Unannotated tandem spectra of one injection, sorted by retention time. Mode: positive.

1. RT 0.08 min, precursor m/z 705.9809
84.0808 40
582.0114 48
602.0248 266
622.0225 48
644.0110 999
645.0105 130
685.9813 105
705.9797 492

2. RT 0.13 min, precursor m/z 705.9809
582.0272 68
602.0251 365
603.0352 51
622.0531 50
644.0114 999
645.0116 111
685.9736 125
705.9844 417

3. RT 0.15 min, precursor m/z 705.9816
84.9635 58
602.0228 379
603.0276 64
622.0261 77
644.0092 999
645.0125 110
646.0190 66
685.9742 75
705.9797 330

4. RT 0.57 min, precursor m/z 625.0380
393.9705 26
475.9953 26
477.9891 39
540.0060 116
558.0165 41
622.0289 999
623.0315 173

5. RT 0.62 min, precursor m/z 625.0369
393.9714 32
455.9871 26
475.9929 28
477.9900 41
540.0066 121
558.0166 44
622.0282 999
623.0313 182

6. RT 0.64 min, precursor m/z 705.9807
602.0236 131
622.0282 61
643.9315 51
644.0134 999
645.0111 134
685.9781 44
705.9861 457

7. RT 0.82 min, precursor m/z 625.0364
393.9706 21
475.9952 21
477.9889 44
540.0063 113
558.0176 36
622.0286 999
623.0319 177

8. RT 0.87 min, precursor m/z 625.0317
393.9704 29
455.9880 22
475.9932 31
477.9908 46
540.0065 124
558.0164 39
622.0286 999
623.0328 188

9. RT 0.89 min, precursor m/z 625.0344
393.9706 25
455.9882 29
475.9944 25
477.9904 48
540.0062 121
558.0169 43
622.0288 999
623.0323 174

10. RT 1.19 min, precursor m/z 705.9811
84.9593 43
517.9888 42
582.0082 83
583.0129 43
602.0211 196
622.0282 50
644.0093 999
645.0126 195
705.9807 552

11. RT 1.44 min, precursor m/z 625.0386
393.9711 26
455.9879 20
475.9952 23
477.9895 48
540.0065 135
558.0184 39
622.0294 999
623.0325 176

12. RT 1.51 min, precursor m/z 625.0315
393.9709 25
455.9895 23
475.9939 23
477.9887 46
540.0071 113
558.0164 35
622.0289 999
623.0326 185

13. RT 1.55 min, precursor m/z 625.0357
393.9705 21
455.9879 23
477.9911 38
540.0070 112
558.0164 36
622.0287 999
623.0323 171

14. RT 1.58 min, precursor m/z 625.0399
393.9696 24
455.9885 20
475.9937 26
477.9882 46
540.0060 116
558.0167 37
622.0286 999
623.0319 181

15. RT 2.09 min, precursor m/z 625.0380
393.9713 28
455.9876 27
475.9940 30
477.9900 47
540.0068 121
558.0164 34
622.0287 999
623.0316 188

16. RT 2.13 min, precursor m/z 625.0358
393.9712 22
455.9875 24
475.9928 21
477.9901 41
540.0065 102
558.0172 37
622.0291 999
623.0320 181

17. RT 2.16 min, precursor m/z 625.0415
393.9720 23
455.9885 23
475.9940 24
477.9905 45
540.0065 115
558.0198 39
622.0287 999
623.0317 174

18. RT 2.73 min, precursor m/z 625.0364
393.9704 28
455.9880 22
475.9931 29
477.9896 44
540.0050 116
558.0180 37
622.0287 999
623.0320 179

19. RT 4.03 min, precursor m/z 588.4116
558.0144 49
588.4108 999

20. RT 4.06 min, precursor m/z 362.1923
149.0207 449
188.9175 652
224.9402 386
282.9193 459
313.9390 468
362.1920 999

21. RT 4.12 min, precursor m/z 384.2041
133.0849 958
382.1963 999

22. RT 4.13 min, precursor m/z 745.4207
622.0374 36
644.0093 119
745.4197 999

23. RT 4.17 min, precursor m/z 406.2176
133.0869 122
174.0715 111
207.0542 107
233.0664 121
403.2118 167
403.7099 222
406.2192 999

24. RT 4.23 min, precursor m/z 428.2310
89.0614 72
133.0846 95
144.0774 98
177.1150 84
196.0855 85
219.0719 64
233.0663 84
403.2104 68
425.2207 139
426.2253 64
428.2315 999

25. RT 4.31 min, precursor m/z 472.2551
89.0606 75
133.0864 47
177.1102 64
233.0743 24
277.0940 33
447.2361 22
469.2482 146
469.7518 53
472.2572 999

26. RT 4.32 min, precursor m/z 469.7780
89.0605 840
133.0849 999
144.0776 634
166.0898 491
177.1111 555
277.0944 555
447.2399 645

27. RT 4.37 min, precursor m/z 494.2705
87.0459 31
89.0610 70
133.0835 46
177.1109 49
214.9123 38
277.0972 29
491.2557 36
491.7646 69
494.2698 999

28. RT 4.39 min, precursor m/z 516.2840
89.0602 39
133.0871 61
144.0777 25
177.1130 25
188.1023 21
221.1395 15
233.0715 20
491.2617 13
513.2786 85
513.7737 30
514.2795 28
516.2835 999

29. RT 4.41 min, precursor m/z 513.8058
89.0595 666
133.0864 999
367.0448 182

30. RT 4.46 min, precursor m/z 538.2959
89.0612 73
133.0877 57
144.0759 37
177.1141 54
216.9297 38
385.0501 62
535.2880 60
536.2841 39
538.2951 999

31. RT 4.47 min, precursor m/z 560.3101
89.0611 84
133.0865 94
144.0779 28
166.0916 21
177.1098 52
309.1871 16
470.8990 17
557.3030 35
557.8073 36
558.3066 17
560.3111 999

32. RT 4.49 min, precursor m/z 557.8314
89.0602 674
133.0863 999
134.0928 317
177.1115 630

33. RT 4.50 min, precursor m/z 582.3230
89.0602 21
133.0872 35
144.0776 48
166.0905 39
177.1104 29
188.1072 17
210.1175 18
221.1389 19
309.1893 13
558.0179 32
579.3100 51
579.8245 44
580.3164 28
582.3220 999

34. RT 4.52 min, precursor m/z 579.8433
89.0611 702
122.0643 387
133.0870 999
177.1134 411

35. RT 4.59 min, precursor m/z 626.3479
89.0603 29
133.0845 24
144.0778 23
414.9738 21
456.9903 22
476.9981 23
477.9934 28
478.9911 42
540.0073 42
541.0091 126
542.0150 25
559.0228 46
622.0300 46
623.0317 999
624.0342 312
626.3470 211

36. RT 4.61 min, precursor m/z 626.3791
89.0603 22
353.9593 20
393.9646 24
415.9734 22
477.9924 20
478.9893 28
540.0048 62
541.0118 121
542.0128 30
559.0297 21
560.0222 22
622.0260 48
623.0319 999
624.0339 241

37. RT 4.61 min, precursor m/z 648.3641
89.0596 62
129.1026 38
133.0853 62
166.0895 92
177.1151 51
622.0209 53
645.8541 41
648.3613 999

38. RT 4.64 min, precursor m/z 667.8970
89.0603 999
133.0867 636
144.0755 293
166.0896 293
177.1133 720
622.0271 427

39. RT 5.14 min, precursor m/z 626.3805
89.0610 30
133.0867 56
144.0768 26
177.1124 20
393.9655 22
394.9724 25
415.9702 33
477.9921 22
478.9947 42
540.0046 31
541.0071 114
542.0118 44
559.0220 48
622.0286 26
623.0316 999
624.0336 232

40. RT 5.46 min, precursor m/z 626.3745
87.0465 29
89.0605 92
102.0681 55
124.0817 34
133.0871 102
146.0950 37
177.1129 35
289.9443 24
393.9739 21
475.9910 22
476.9858 33
478.9882 45
540.0103 50
541.0121 176
542.0065 27
559.0099 45
622.0272 37
622.9405 39
623.0322 999
624.0347 352

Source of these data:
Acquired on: maXis
Run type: standard
Material: standard mix
Method: C18 positive ESI maXis
Dataset: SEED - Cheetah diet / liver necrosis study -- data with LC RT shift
